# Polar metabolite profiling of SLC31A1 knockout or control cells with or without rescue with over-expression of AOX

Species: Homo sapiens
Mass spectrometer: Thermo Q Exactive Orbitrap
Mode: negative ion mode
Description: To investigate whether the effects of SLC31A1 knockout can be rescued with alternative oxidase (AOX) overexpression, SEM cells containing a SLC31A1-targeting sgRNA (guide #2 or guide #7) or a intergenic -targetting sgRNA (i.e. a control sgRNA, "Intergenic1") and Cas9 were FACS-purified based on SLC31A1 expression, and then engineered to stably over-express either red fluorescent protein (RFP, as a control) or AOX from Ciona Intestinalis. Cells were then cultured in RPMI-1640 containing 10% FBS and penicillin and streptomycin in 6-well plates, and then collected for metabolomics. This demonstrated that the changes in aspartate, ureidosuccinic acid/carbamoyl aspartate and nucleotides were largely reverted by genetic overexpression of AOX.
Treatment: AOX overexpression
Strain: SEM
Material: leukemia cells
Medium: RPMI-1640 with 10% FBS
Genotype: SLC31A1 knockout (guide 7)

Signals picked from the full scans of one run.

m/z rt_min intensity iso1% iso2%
272.041 7.06 8.8e4 - -
157.014 7.06 8.7e4 - -
77.013 7.06 8.6e4 - -
256.046 7.06 7.7e4 - -
273.026 7.06 7.2e4 - -
369.003 7.08 2.4e5 - -
405.028 7.08 9.8e4 - -
233.067 7.08 7.9e4 - -
192.023 7.08 1.4e6 - -
265.057 7.08 9.4e5 - -
275.041 7.08 6.9e5 - -
305.052 7.08 6.1e5 - -
120.070 7.08 5.8e5 - -
157.124 7.08 3.2e5 - -
167.005 7.08 2.3e5 - -
397.042 7.08 2.2e5 35 -
176.028 7.08 1.3e5 - -
557.021 7.08 1.2e5 - -
118.030 7.08 1.1e5 - -
219.015 7.08 1.1e5 - -
227.068 7.08 9.1e4 - -
625.065 7.08 8.2e4 - -
380.987 7.11 1.4e6 18 -
230.011 7.11 9.2e5 17 12
151.061 7.11 4.9e5 - -
275.980 7.11 3.8e5 - -
273.977 7.11 3.6e5 - -
169.015 7.11 2.8e5 - -
409.044 7.11 2.6e5 - -
203.020 7.11 2.0e5 - -
144.030 7.11 2.0e5 - -
197.977 7.11 1.6e5 - -
431.065 7.11 1.6e5 - -
261.980 7.11 1.0e5 - -
465.101 7.11 1.0e5 - -
285.025 7.11 9.5e4 - -
286.061 7.11 8.9e4 - -
363.057 7.11 8.8e4 - -
264.071 7.11 8.4e4 - -
241.021 7.13 3.4e5 - -
87.009 7.13 8.1e5 - -
130.023 7.13 7.5e5 14 -
217.036 7.13 6.7e5 - -
273.073 7.13 4.6e5 - -
431.095 7.13 4.3e5 26 -
365.037 7.13 3.9e5 - -
245.030 7.13 3.9e5 - -
150.002 7.13 3.6e5 - -
183.030 7.13 3.5e5 - -
199.025 7.13 3.2e5 - -
125.025 7.13 3.0e5 - -
271.046 7.13 2.8e5 - -
169.062 7.13 2.8e5 - -
143.035 7.13 2.5e5 - -
232.051 7.13 2.4e5 - -
197.031 7.13 2.2e5 - -
389.091 7.13 2.0e5 - -
200.057 7.13 1.9e5 - -
317.052 7.13 1.9e5 - -
294.055 7.13 1.9e5 - -
126.020 7.13 1.6e5 - -
213.041 7.13 1.5e5 - -
292.012 7.13 1.4e5 - -
343.067 7.13 1.4e5 20 96
433.080 7.13 1.4e5 - -
353.036 7.13 1.4e5 - -
155.035 7.13 1.3e5 - -
183.041 7.13 1.2e5 - -
152.036 7.13 1.1e5 - -
485.078 7.13 1.1e5 - -
288.061 7.13 9.1e4 - -
535.111 7.13 8.1e4 - -
226.018 7.13 7.5e4 - -
579.002 7.13 7.2e4 - -
233.048 7.15 7.2e5 - -
469.084 7.15 2.0e5 - -
563.107 7.15 1.1e5 - -
161.009 7.16 1.0e6 - -
201.041 7.16 8.8e5 - -
231.051 7.16 6.0e5 - -
113.024 7.16 5.6e5 - -
220.035 7.16 2.8e5 - -
359.063 7.16 2.1e5 - -
405.069 7.16 1.9e5 17 -
127.040 7.16 1.6e5 - -
148.033 7.16 1.3e5 - -
123.015 7.16 1.2e5 - -
178.044 7.16 1.1e5 - -
239.020 7.16 8.9e4 - -
112.012 7.16 8.7e4 - -
156.030 7.16 8.2e4 - -
535.142 7.16 7.3e4 - -
368.011 7.18 3.7e5 - -
293.052 7.18 1.4e6 - -
243.051 7.18 7.9e5 - -
127.004 7.18 7.8e5 - -
189.022 7.18 7.2e5 - -
460.078 7.18 4.4e5 - -
287.058 7.18 4.2e5 - -
214.036 7.18 2.3e5 - -
188.025 7.18 1.6e5 - -
197.995 7.18 1.3e5 - -
245.078 7.18 1.2e5 - -
104.990 7.18 1.1e5 - -
182.046 7.18 1.1e5 - -
475.070 7.18 1.1e5 - -
423.080 7.18 1.1e5 - -
141.067 7.18 8.3e4 - -
274.076 7.18 7.6e4 - -
283.046 7.18 7.4e4 - -
405.048 7.18 7.1e4 - -
525.082 7.20 7.0e4 - -
85.030 7.21 9.1e5 - -
153.020 7.21 6.4e5 - -
141.020 7.21 6.1e5 - -
187.025 7.21 5.3e5 - -
304.037 7.21 5.1e5 - -
221.031 7.21 2.8e5 - -
242.029 7.21 2.7e5 - -
72.993 7.21 2.4e5 - -
202.044 7.21 1.2e5 - -
382.983 7.21 1.2e5 - -
201.982 7.21 1.1e5 - -
112.999 7.21 9.2e4 - -
273.977 7.21 8.7e4 - -
158.046 7.21 7.8e4 - -
453.089 7.22 6.7e5 24 -
345.084 7.22 3.9e5 19 -
113.024 7.23 5.8e5 - -
71.014 7.23 4.3e5 - -
487.095 7.23 3.8e5 22 -
193.036 7.23 3.0e5 - -
187.098 7.23 2.2e5 - -
260.054 7.23 1.4e5 - -
225.041 7.23 1.3e5 - -
228.997 7.23 1.2e5 - -
241.036 7.23 1.0e5 - -
185.987 7.23 1.0e5 - -
545.113 7.23 7.1e4 - -
115.076 7.26 1.6e5 - -
170.046 7.26 1.5e5 - -
199.171 7.26 1.4e5 - -
154.995 7.26 1.0e5 - -
116.007 7.26 8.2e4 - -
164.057 7.26 7.7e4 - -
246.006 7.26 7.4e4 - -
180.067 7.28 1.2e6 10 -
351.012 7.28 4.7e5 18 -
301.069 7.28 2.9e5 - -
105.016 7.28 2.1e5 - -
248.078 7.28 2.1e5 - -
183.988 7.28 1.8e5 - -
251.041 7.28 1.5e5 - -
199.991 7.28 1.4e5 - -
198.986 7.28 1.3e5 - -
197.996 7.28 1.3e5 - -
532.120 7.28 1.3e5 - -
148.034 7.28 1.3e5 - -
131.017 7.28 1.2e5 - -
242.177 7.28 1.1e5 - -
151.994 7.28 8.2e4 - -
573.093 7.28 7.3e4 - -
221.067 7.28 7.3e4 - -
297.047 7.30 2.4e5 - -
375.075 7.30 1.3e6 - -
149.046 7.30 6.9e5 - -
164.989 7.30 5.1e5 - -
215.020 7.30 4.4e5 - -
170.994 7.30 4.0e5 - -
320.044 7.30 2.6e5 - -
406.044 7.30 2.3e5 22 -
401.057 7.30 1.9e5 - -
449.057 7.30 1.6e5 10 -
393.068 7.30 1.6e5 - -
330.047 7.30 1.5e5 - -
161.036 7.30 1.3e5 - -
146.025 7.30 1.3e5 - -
125.007 7.30 1.2e5 - -
398.059 7.30 1.1e5 - -
279.036 7.30 1.0e5 - -
244.055 7.30 1.0e5 - -
515.089 7.30 9.6e4 - -
195.030 7.30 8.6e4 - -
426.081 7.30 7.0e4 - -
206.031 7.33 1.5e6 7 -
218.036 7.33 9.3e5 - -
425.058 7.33 2.4e5 - -
530.121 7.33 2.0e5 - -
171.139 7.33 1.8e5 - -
139.051 7.33 1.6e5 - -
131.018 7.33 1.6e5 - -
237.125 7.33 1.4e5 - -
263.058 7.33 1.0e5 - -
182.094 7.33 9.6e4 - -
156.996 7.33 9.1e4 - -
495.100 7.33 7.6e4 - -
243.032 7.33 7.3e4 - -
257.031 7.35 1.5e6 - -
476.086 7.35 3.6e5 24 -
458.903 7.35 1.5e5 - -
